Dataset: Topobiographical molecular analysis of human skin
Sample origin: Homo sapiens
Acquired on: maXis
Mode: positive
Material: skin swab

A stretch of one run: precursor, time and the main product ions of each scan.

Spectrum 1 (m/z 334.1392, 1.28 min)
**MINOR (up to 10%)** 288.1650 280.1215 169.0777 142.0660 141.1055 120.0808
**MAJOR (over 10%)** 334.1432 318.1157 317.1126 166.0870 159.0879 150.0607 149.0582 105.0324

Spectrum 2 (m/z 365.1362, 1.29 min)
**MINOR (up to 10%)** 316.1683 309.1479 266.1853 266.0351 252.0717 236.0918 231.1682 205.0944 188.0700 146.0573 120.0793 117.0722 91.0537
**MAJOR (over 10%)** 365.1342

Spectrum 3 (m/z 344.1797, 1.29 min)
**MINOR (up to 10%)** 273.0889 272.1074 231.0974 229.1153 184.1009 154.0357 132.1056 128.0684 106.0488
**MAJOR (over 10%)** 183.0977 164.0781 163.0747 116.0704 105.0322

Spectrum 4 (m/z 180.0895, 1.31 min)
**MAJOR (over 10%)** 180.0891 171.0839 162.0760 161.0626 151.0694 143.1069 141.9609 140.9473 134.0979 133.0226 127.0512 119.0423 97.9668 97.1003

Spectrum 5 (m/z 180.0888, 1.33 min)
**MAJOR (over 10%)** 180.0870 178.1009 170.9831 170.0796 170.0563 158.0715 158.0290 148.0423 143.1055 134.0933 123.0715 119.0206 111.9747 103.0625

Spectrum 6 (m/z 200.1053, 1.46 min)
**MINOR (up to 10%)** 166.0537 160.0750 144.0812 143.9895 141.9380 127.0490 121.1010 100.0731
**MAJOR (over 10%)** 200.1049 171.0854 158.0794 140.0440 118.0466 107.0456

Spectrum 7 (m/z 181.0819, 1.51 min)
**MAJOR (over 10%)** 181.0831 179.0635 171.0858 165.0891 159.9670 146.0415 141.9545 138.0381 120.0750 120.0423 118.0458 105.0722 97.9678 96.9711

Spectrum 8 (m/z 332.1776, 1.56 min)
**MINOR (up to 10%)** 293.0590 274.1248 262.1483 243.1301 223.0268 217.0724 215.1031 189.1236 150.0643 132.1011 110.0747
**MAJOR (over 10%)** 173.0914 149.0584 105.0326

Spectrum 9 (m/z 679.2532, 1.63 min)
**MINOR (up to 10%)** 613.5331 569.2625 512.5644 501.1863 442.9081 400.1594 383.0941 338.1060 269.0269 243.0970 164.0843
**MAJOR (over 10%)** 366.1365 365.1345 337.1038

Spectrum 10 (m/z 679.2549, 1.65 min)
**MINOR (up to 10%)** 677.0480 662.3897 645.0964 563.8484 453.0702 446.2111 367.1358 305.0576 243.0937 179.0041
**MAJOR (over 10%)** 366.1398 365.1327 338.0978 337.1015

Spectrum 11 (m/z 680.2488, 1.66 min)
**MINOR (up to 10%)** 678.3149 506.1345 383.0888 367.1425 365.9451 330.0986 295.1184 265.0632 243.0976 130.0538
**MAJOR (over 10%)** 366.1380 365.1345 338.1047 337.1016

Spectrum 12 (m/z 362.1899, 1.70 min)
**MINOR (up to 10%)** 262.1130 261.0615 243.1325 232.0792 225.0812 222.0837 162.9987 101.0741
**MAJOR (over 10%)** 243.0954 231.0958 203.1004 164.0766 163.0744 105.0316

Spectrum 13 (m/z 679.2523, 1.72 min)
**MINOR (up to 10%)** 601.4395 515.1243 509.2704 367.1421 338.1054 198.0889 193.0924 170.0589 156.0757 132.0795 110.0643
**MAJOR (over 10%)** 366.1357 365.1344 337.1018

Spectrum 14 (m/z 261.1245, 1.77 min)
**MAJOR (over 10%)** 259.2126 253.1461 237.0040 217.0988 212.0952 206.1268 193.0399 150.0588 147.0763 129.0997 124.1103 120.0819 102.0538 96.0413

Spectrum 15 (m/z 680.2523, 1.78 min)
**MINOR (up to 10%)** 677.0844 623.2032 618.1016 540.6664 540.1719 367.1388 295.1012 143.0820 142.0683 110.0739
**MAJOR (over 10%)** 366.1376 365.1330 338.1051 337.1017

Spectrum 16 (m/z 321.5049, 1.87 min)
**MAJOR (over 10%)** 319.1795 319.1390 316.1658 315.9209 315.8271 307.1224 268.1447 260.1320 246.1376 202.0653 166.0870 130.0462 120.0787 112.0842

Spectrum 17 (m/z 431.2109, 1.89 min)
**MINOR (up to 10%)** 378.8977 259.1217 247.1310 209.0850
**MAJOR (over 10%)** 423.7842 245.1099 229.1252 204.1003 203.1010 199.1060 187.1048 171.1054 143.1117 110.0678

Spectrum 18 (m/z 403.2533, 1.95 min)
**MINOR (up to 10%)** 379.9200 333.6917
**MAJOR (over 10%)** 403.2532 401.2158 394.2278 384.9004 303.0850 283.1315 235.1377 233.1071 225.1057 208.1299 130.1032 119.1292

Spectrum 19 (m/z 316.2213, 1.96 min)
**MINOR (up to 10%)** 298.2092 217.2074 200.1846 199.1796 177.0903 173.1326 150.0601 106.0358 105.0317 103.1208
**MAJOR (over 10%)** 316.2211 216.2053 186.1106 149.0592

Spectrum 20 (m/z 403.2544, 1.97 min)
**MAJOR (over 10%)** 403.2534 401.2420 391.2255 388.1711 366.1961 347.8576 304.0827 303.0854 227.0981 189.1247 147.0456 130.0492 123.0410 110.0727

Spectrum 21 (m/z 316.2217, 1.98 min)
**MINOR (up to 10%)** 214.1057 202.1562 186.1120 159.0880 110.0692
**MAJOR (over 10%)** 316.2201 298.2081 216.2045 177.0896 150.0614 149.0585 129.1002 105.0316 103.1213

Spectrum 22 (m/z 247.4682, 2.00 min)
**MINOR (up to 10%)** 236.0714 228.1718 226.1290 219.8198 201.1067 130.0659
**MAJOR (over 10%)** 245.1852 242.1337 241.7985 199.1805 190.0570 132.0978 129.1007 110.0695

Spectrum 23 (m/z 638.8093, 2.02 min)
**MINOR (up to 10%)** 637.2793 636.7712 635.2823 365.1358 355.1446 337.0996 299.1431 297.1292 163.0747 125.0690
**MAJOR (over 10%)** 638.8090 636.2995 366.1313 201.0806

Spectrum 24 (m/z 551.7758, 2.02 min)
**MAJOR (over 10%)** 551.7771 550.2593 549.4482 549.2759 547.5019 365.1288 353.0746 337.1035 291.0870 274.1609 250.1750 229.1068 163.0722 129.1032

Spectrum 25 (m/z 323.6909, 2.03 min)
**MAJOR (over 10%)** 323.6916 321.1170 315.1826 314.6861 288.6814 288.1721 234.1447 205.0606 202.0863 201.0835 177.0914 173.0909 129.1002 102.0589

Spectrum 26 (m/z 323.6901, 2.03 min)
**MINOR (up to 10%)** 322.1331 314.6845 288.1773 130.0877
**MAJOR (over 10%)** 323.6889 321.1107 285.2751 267.2661 260.1943 201.0850 173.0896 143.1158 129.1015 102.0535

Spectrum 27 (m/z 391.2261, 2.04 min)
**MAJOR (over 10%)** 391.2264 389.2368 389.1946 385.2222 287.1701 251.0431 213.1575 201.1243 186.1248 182.0824 173.1255 136.0730 130.0628 129.1004

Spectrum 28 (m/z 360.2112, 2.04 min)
**MAJOR (over 10%)** 360.2081 358.1892 343.2008 243.1357 229.1171 212.1075 211.1070 181.0478 164.0755 163.0734 132.1000 129.1015 120.0786 105.0332

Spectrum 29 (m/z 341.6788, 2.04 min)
**MINOR (up to 10%)** 325.0853 229.1128 164.0777 155.0663 136.0743 110.0726
**MAJOR (over 10%)** 341.6768 339.1046 265.1731 182.0783 181.0493 163.0739 129.0991 105.0315

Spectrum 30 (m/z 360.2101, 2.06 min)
**MAJOR (over 10%)** 360.2126 343.1024 342.1986 327.0891 325.0871 211.1053 210.1250 199.1793 181.0493 164.0739 163.0739 116.0719 110.0673 105.0324

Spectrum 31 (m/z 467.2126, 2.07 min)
**MAJOR (over 10%)** 450.2093 449.1953 431.1830 360.1699 323.0920 302.1298 267.1305 237.1222 231.0973 201.0865 176.0545 161.0600 131.0533 102.0525

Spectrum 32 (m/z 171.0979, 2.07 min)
**MINOR (up to 10%)** 151.0686 151.0398 142.0596 139.0409 126.0602 126.0298 125.0575 111.0446 109.0640
**MAJOR (over 10%)** 171.0973 169.0484 141.0528 111.0050 109.0262

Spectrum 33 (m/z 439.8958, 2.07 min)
**MAJOR (over 10%)** 439.8961 438.2482 437.7334 436.8905 434.8787 434.2199 295.1617 232.1305 186.1202 167.0877 159.0745 136.0734 133.0592 116.0678

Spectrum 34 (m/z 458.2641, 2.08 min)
**MINOR (up to 10%)** 455.5079 228.1289 186.1216
**MAJOR (over 10%)** 458.2625 450.1992 343.1599 299.2116 283.1365 226.1154 181.0998 136.0712 129.1023 115.0822 110.0678

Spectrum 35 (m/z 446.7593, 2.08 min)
**MAJOR (over 10%)** 446.7545 445.2382 445.2052 444.7326 444.2692 442.6818 397.9310 343.1972 302.1994 265.1443 205.1130 136.0758 120.0810 110.0690

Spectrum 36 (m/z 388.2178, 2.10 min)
**MAJOR (over 10%)** 388.2158 386.2265 379.6948 276.1290 240.1320 239.1157 228.1326 200.1376 186.1185 171.1024 167.0363 155.1163 129.1010 120.0766

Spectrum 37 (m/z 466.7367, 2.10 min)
**MAJOR (over 10%)** 466.7375 465.2318 449.1929 337.1488 319.1407 318.1995 267.1334 212.1095 187.1054 171.0966 167.0668 159.1095 129.1013 110.0686

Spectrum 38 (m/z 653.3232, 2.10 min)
**MINOR (up to 10%)** 516.8085 497.7248 474.1312 338.1050 274.1227 224.0333 213.0866 115.0856
**MAJOR (over 10%)** 653.3203 473.1173 337.1020 312.0492 273.1050 242.0456

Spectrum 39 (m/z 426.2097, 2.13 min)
**MAJOR (over 10%)** 426.2094 424.2114 423.2538 417.7060 417.2023 416.2339 351.1954 350.7186 245.0742 244.1644 237.1191 217.0797 182.0784 129.1001

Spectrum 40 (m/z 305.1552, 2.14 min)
**MINOR (up to 10%)** 273.1074 241.0808 198.0589 181.0625 153.0664 152.0642 136.0759 129.1003 124.0417 94.0407
**MAJOR (over 10%)** 305.1540 138.0617 137.0586 122.0349

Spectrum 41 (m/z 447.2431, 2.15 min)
**MAJOR (over 10%)** 447.2448 445.2585 429.2322 348.1773 330.1641 329.1849 328.1862 300.1899 234.1485 233.1477 229.1146 215.1391 215.1009 201.1205

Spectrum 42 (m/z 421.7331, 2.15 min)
**MAJOR (over 10%)** 421.7373 420.2002 419.7035 419.2083 386.1743 329.1691 269.1095 230.0748 229.1182 215.1350 213.1228 165.0548 136.0764 112.0847

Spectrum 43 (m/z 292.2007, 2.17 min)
**MINOR (up to 10%)** 251.1887 245.0974 226.1195 159.0680
**MAJOR (over 10%)** 292.2013 274.1961 199.0889 190.0811 163.0977 162.0879 121.0825 120.0789 103.1225 103.0536

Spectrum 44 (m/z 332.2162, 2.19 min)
**MAJOR (over 10%)** 258.1398 202.1308 201.1201 200.0990 188.0680 187.1429 173.1270 167.0692 150.0610 149.0585 137.0577 130.0855 110.0699 105.0320

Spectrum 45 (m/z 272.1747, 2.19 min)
**MINOR (up to 10%)** 244.1350 203.1293 179.1293 133.0888 130.0855 111.0908 110.0226 95.0548
**MAJOR (over 10%)** 272.1751 256.8426 239.1485 226.1196 185.1026 129.1006

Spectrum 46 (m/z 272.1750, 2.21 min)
**MAJOR (over 10%)** 272.1760 269.8820 257.7377 239.1463 235.1316 222.0333 207.1358 201.1479 183.1086 180.0725 179.1197 169.0803 167.0724 129.1011

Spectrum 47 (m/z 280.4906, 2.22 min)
**MINOR (up to 10%)** 266.1583 235.0826 209.1352 93.0423
**MAJOR (over 10%)** 275.1545 274.8212 265.1469 259.1513 244.1450 236.0632 225.0954 129.1003 118.0841 110.0694

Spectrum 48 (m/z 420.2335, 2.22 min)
**MINOR (up to 10%)** 411.7289 382.1303 348.1985 336.1242 319.0986 315.3874 236.0581 209.1351 166.0861 129.1004
**MAJOR (over 10%)** 420.2332 411.2278 253.0920 110.0700

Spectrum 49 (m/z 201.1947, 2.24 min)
**MINOR (up to 10%)** 187.0974 181.0833 140.0461 139.0729 123.0767 123.0419 107.0215 106.0734 105.0663 97.0621 95.0857
**MAJOR (over 10%)** 201.1948 184.1694 182.0889

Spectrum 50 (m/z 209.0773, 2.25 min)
**MINOR (up to 10%)** 207.0978 199.1059 197.0548 178.0596 173.1293 167.0338 143.9967 136.0156 107.0894 105.0326
**MAJOR (over 10%)** 209.0761 163.0353 149.0560 123.0435

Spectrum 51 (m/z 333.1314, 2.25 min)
**MAJOR (over 10%)** 243.1310 197.1312 187.1411 167.0683 153.0699 149.0590 137.0594 136.0755 132.0994 132.0780 129.1014 120.0801 106.0373 105.0318

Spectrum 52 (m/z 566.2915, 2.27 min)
**MINOR (up to 10%)** 564.2861 562.5040 544.5196 407.2205 366.1370 304.1278 264.1382 251.1210 116.0698 112.0839
**MAJOR (over 10%)** 566.2939 563.2536 365.1322 129.1010

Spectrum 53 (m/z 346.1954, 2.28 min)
**MAJOR (over 10%)** 346.1950 312.1367 247.1265 233.1115 229.1164 215.1008 211.0711 201.1230 187.1068 185.0791 164.0773 153.0527 118.0859 105.0317

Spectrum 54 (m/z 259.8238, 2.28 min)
**MINOR (up to 10%)** 254.1562 245.1361 227.1242 197.1274 175.1142 137.0586 116.0719
**MAJOR (over 10%)** 259.8232 257.2405 239.1475 221.0391 130.1037 129.1011 120.0791

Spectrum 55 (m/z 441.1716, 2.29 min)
**MAJOR (over 10%)** 441.1701 439.2598 434.1856 420.2186 386.7670 315.6736 233.0793 215.1427 189.1246 129.1022 116.0713 111.0719 105.0311 103.0545

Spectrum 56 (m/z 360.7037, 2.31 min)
**MAJOR (over 10%)** 358.2077 352.2001 343.1552 229.1182 228.1303 211.0676 197.1270 171.1136 164.0775 163.0740 143.1164 132.0991 129.1011 105.0327

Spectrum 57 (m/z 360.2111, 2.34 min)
**MINOR (up to 10%)** 164.0719 132.1027
**MAJOR (over 10%)** 360.2133 261.1427 244.1326 243.1324 229.1164 215.1363 202.1254 201.1223 166.0833 163.0751 120.0802 105.0327

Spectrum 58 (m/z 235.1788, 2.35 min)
**MINOR (up to 10%)** 219.1471 218.1564 213.0867 211.0715 201.1476 182.0119 151.1183 147.0667 105.0693 103.1236
**MAJOR (over 10%)** 235.1792 233.0787 139.0730 129.1033

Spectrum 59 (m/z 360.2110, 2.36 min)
**MAJOR (over 10%)** 342.1225 261.1456 243.1306 230.1161 229.1163 227.0995 202.1235 201.1219 164.0748 163.0740 147.0764 130.0509 120.0791 105.0317

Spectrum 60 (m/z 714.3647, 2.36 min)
**MINOR (up to 10%)** 568.2979 487.2584 342.1268 324.1147 213.0871 130.0502 120.0793 101.0692
**MAJOR (over 10%)** 714.3672 547.1575 486.2541 227.1010 199.1072 147.0763

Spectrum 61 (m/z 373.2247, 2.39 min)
**MINOR (up to 10%)** 313.2621 224.1755 216.1335 183.1121 118.0843
**MAJOR (over 10%)** 373.2246 371.0810 300.1520 202.0897 201.0852 187.0966 173.0918 129.1005 102.0531

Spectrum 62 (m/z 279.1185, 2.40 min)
**MINOR (up to 10%)** 241.0075 219.1366 203.0840 196.0682 160.9946 153.0503 149.0284 147.1134 107.0456
**MAJOR (over 10%)** 279.1201 233.1617 121.0838 120.0797 103.0533

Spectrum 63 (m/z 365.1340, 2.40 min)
**MINOR (up to 10%)** 201.1216 173.1245 144.0807 142.0650 136.0730 130.0632 120.0796 117.0594 110.0710 103.0516
**MAJOR (over 10%)** 365.1342 351.1314 159.0914 132.0789

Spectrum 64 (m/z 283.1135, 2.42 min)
**MINOR (up to 10%)** 281.1002 266.1450 259.0192 251.1470 229.1190 211.0941 197.0884 152.0558 133.1052 114.0566 110.0706
**MAJOR (over 10%)** 283.1134 281.1329 265.1390

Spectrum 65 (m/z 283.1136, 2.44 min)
**MAJOR (over 10%)** 283.1137 281.1833 281.1369 281.0977 268.0799 265.1448 247.2364 238.1932 221.1100 211.0991 209.1153 166.0846 130.0652 103.0554

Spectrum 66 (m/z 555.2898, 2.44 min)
**MAJOR (over 10%)** 555.2906 553.7786 553.2843 552.8066 520.2729 372.2013 365.1364 347.1512 337.1037 215.1379 166.0871 129.1006 120.0788 102.0527

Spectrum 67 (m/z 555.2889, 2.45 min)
**MAJOR (over 10%)** 555.2880 553.2935 553.2663 365.1349 347.1476 329.1997 316.1275 277.1232 244.1290 226.1534 215.1416 207.0785 201.1225 129.1023

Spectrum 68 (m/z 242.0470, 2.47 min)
**MINOR (up to 10%)** 225.0385 223.1339 207.1350 200.0367 199.0290 196.0415 178.0471 156.0090 149.0923 142.0323 140.0141
**MAJOR (over 10%)** 242.0468 224.0351 214.0513

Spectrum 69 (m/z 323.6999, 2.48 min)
**MINOR (up to 10%)** 221.1188
**MAJOR (over 10%)** 323.6996 321.2331 321.1141 285.2743 251.0770 248.0887 213.1569 213.1214 198.1224 185.1625 132.0970 129.1005 120.0763

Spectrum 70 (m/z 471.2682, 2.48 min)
**MAJOR (over 10%)** 471.2676 469.2492 469.1968 469.0021 468.1903 465.8935 357.2120 323.1530 283.1540 265.1401 229.1520 229.1156 157.1306 129.1022

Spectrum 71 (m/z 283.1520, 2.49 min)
**MINOR (up to 10%)** 277.0835 252.0847 251.0856 247.1329 246.1599 227.0730 221.1513 214.0338 131.1161 116.0634
**MAJOR (over 10%)** 283.1498 281.1353 265.1418 123.0781

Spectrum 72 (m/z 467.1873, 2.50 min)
**MINOR (up to 10%)** 283.1471 233.0782 96.0803 94.0527 86.0994
**MAJOR (over 10%)** 467.1876 465.2823 348.1655 259.1152 239.1146 215.1355 136.0744 121.0354 120.0796

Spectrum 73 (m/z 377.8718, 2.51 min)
**MAJOR (over 10%)** 377.8730 376.1987 371.8683 366.2012 365.8643 225.1208 215.1008 188.0665 187.1071 182.0789 159.0901 130.0638 129.1007 102.0528

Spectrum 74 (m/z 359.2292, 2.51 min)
**MINOR (up to 10%)** 342.2054 246.1424 245.1848 215.1383 188.0674 141.1038 98.0252
**MAJOR (over 10%)** 245.1262 228.1336 211.1051 201.1398 200.1374 163.0741 105.0329

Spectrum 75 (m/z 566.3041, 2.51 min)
**MAJOR (over 10%)** 566.3041 564.3197 564.2854 563.7930 563.2767 372.2012 365.1317 351.1386 337.1019 281.1329 230.1452 225.0802 215.1358 129.1020

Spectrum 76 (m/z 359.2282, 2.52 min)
**MINOR (up to 10%)** 211.1051 201.1376 155.1148 120.0798
**MAJOR (over 10%)** 359.2273 342.2009 246.1415 245.1279 229.1306 228.1320 201.1240 200.1375 163.0737 105.0326

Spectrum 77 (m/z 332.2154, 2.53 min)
**MINOR (up to 10%)** 330.1074 132.0794
**MAJOR (over 10%)** 330.2203 312.1859 250.0773 202.1273 201.1219 173.1269 150.0629 149.0955 149.0581 129.1009 108.0481 105.0304

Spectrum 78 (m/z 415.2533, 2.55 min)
**MAJOR (over 10%)** 415.2500 371.2266 327.2042 283.1744 265.1691 229.1141 221.1347 216.2093 200.0896 177.1091 159.1066 133.0831 132.0995 120.0797

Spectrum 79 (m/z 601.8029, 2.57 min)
**MINOR (up to 10%)** 599.9672 598.7872 357.2053 226.1540 183.1149 102.0543
**MAJOR (over 10%)** 601.8030 600.2615 600.2074 599.8447 394.1736 365.1308 230.0750 129.1012

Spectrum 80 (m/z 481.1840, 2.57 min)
**MAJOR (over 10%)** 433.1616 316.1230 315.1204 297.1152 283.1535 279.1695 239.1279 228.0774 194.0691 167.0658 166.0817 151.0409 137.0578 110.0706

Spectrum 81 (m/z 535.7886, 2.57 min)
**MAJOR (over 10%)** 535.7902 534.2240 533.7579 532.3177 528.2881 452.2592 365.1402 283.1544 279.1713 271.0958 246.1792 211.0915 137.0614 120.0781

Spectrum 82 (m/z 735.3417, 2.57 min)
**MINOR (up to 10%)** 732.3936 573.2477 394.1705 248.1224 216.0935 203.0992 155.1116 136.0727 129.0988
**MAJOR (over 10%)** 735.3387 732.3610 201.1252 127.0476 120.0777

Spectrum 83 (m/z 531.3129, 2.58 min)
**MAJOR (over 10%)** 531.3163 529.3030 415.2362 414.2332 397.2217 396.2233 304.1867 297.1538 228.1346 215.1394 200.1404 188.1103 169.0957 110.0704

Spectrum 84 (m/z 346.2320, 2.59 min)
**MINOR (up to 10%)** 119.0487 106.0365 101.0720
**MAJOR (over 10%)** 298.1165 245.1863 216.1410 215.1368 193.0455 187.1419 167.0712 164.0738 163.0755 126.0901 105.0334

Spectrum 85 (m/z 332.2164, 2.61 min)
**MINOR (up to 10%)** 303.6838 245.1827 202.1259 190.0911 189.0885 174.1291 163.0743 151.0643 150.0637 132.1011
**MAJOR (over 10%)** 201.1208 173.1268 149.0592 105.0324

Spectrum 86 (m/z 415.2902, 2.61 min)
**MINOR (up to 10%)** 412.2040 326.2483 286.1845 257.1611 231.1698 215.1415 214.1022 203.1942 189.1207 132.1008 129.1008 127.0354
**MAJOR (over 10%)** 415.2905 202.1889

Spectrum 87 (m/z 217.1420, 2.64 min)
**MINOR (up to 10%)** 197.0576 189.0920 172.1106 154.0406 153.9838 146.0557 126.0982 123.0869 97.0985 95.0832
**MAJOR (over 10%)** 217.1435 185.1133 125.0953 98.1039

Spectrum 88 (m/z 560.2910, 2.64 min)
**MAJOR (over 10%)** 560.2861 558.3094 472.2440 471.2423 443.2442 359.1670 358.1580 332.1835 299.1479 243.1291 230.1204 229.1170 201.1215 110.0720

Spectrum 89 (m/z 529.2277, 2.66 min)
**MAJOR (over 10%)** 529.2280 511.2165 365.1465 364.1524 283.1501 277.1155 269.1051 267.1546 254.1226 253.1152 249.1208 235.1030 166.0844 120.0792

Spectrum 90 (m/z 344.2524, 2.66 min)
**MAJOR (over 10%)** 309.1088 281.1177 245.1828 233.1456 230.0748 229.1538 225.0932 211.0754 185.1632 165.0757 164.0798 163.0744 120.0787 105.0332

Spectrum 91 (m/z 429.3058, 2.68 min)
**MAJOR (over 10%)** 429.3043 315.1437 263.1405 252.1254 251.1249 249.1104 233.1592 233.1156 219.1006 216.2045 173.0937 129.0670 120.0806 115.0527
